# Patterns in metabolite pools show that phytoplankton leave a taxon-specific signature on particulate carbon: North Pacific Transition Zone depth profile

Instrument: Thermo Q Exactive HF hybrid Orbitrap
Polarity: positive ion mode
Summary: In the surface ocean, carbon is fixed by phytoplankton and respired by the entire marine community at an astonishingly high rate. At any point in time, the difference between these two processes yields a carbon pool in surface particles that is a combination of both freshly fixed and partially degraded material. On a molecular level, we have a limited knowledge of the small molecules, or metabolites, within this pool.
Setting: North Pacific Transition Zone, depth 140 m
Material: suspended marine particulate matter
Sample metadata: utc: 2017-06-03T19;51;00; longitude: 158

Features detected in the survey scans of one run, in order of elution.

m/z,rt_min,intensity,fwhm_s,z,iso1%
256.263,5.77,3.9e4,60,-,-
119.126,5.77,3.3e4,11,-,-
120.081,5.78,1.9e5,28,-,-
299.160,5.78,3.4e4,25,-,-
284.197,5.80,3.9e4,24,-,-
130.134,5.80,3.8e4,20,-,-
330.264,5.81,3.3e4,15,-,-
91.030,5.83,6.0e4,289,-,-
110.080,5.83,4.4e4,124,-,-
194.092,5.86,3.9e4,101,-,-
95.086,5.86,3.7e4,44,-,-
166.117,5.87,3.8e4,31,-,-
136.076,5.87,3.6e4,55,-,-
150.091,5.87,3.3e4,43,-,-
128.131,5.89,1.2e5,25,-,-
210.087,5.89,1.2e5,293,-,-
353.207,5.89,1.0e5,287,-,-
550.708,5.89,7.7e4,28,-,-
195.123,5.89,7.0e4,50,-,-
243.207,5.89,6.0e4,172,-,-
145.076,5.89,5.3e4,303,-,-
144.077,5.89,4.7e4,72,-,-
128.107,5.89,4.4e4,253,-,-
193.002,5.89,3.7e4,51,-,-
284.295,5.89,3.5e4,27,-,-
366.210,5.89,3.3e4,14,-,-
313.176,5.90,1.7e5,440,-,-
198.112,5.90,1.4e5,159,-,-
397.911,5.90,7.1e4,167,-,-
406.222,5.90,4.9e4,10,-,-
164.093,5.90,4.4e4,85,-,-
353.352,5.90,4.0e4,30,-,-
167.068,5.90,3.9e4,8,-,-
399.394,5.90,3.6e4,9,-,-
209.128,5.90,3.5e4,56,-,-
166.071,5.90,3.3e4,23,-,-
195.081,5.92,2.0e5,44,-,-
288.144,5.92,4.6e4,38,-,-
73.532,5.92,4.4e4,10,-,-
342.217,5.92,3.8e4,40,-,-
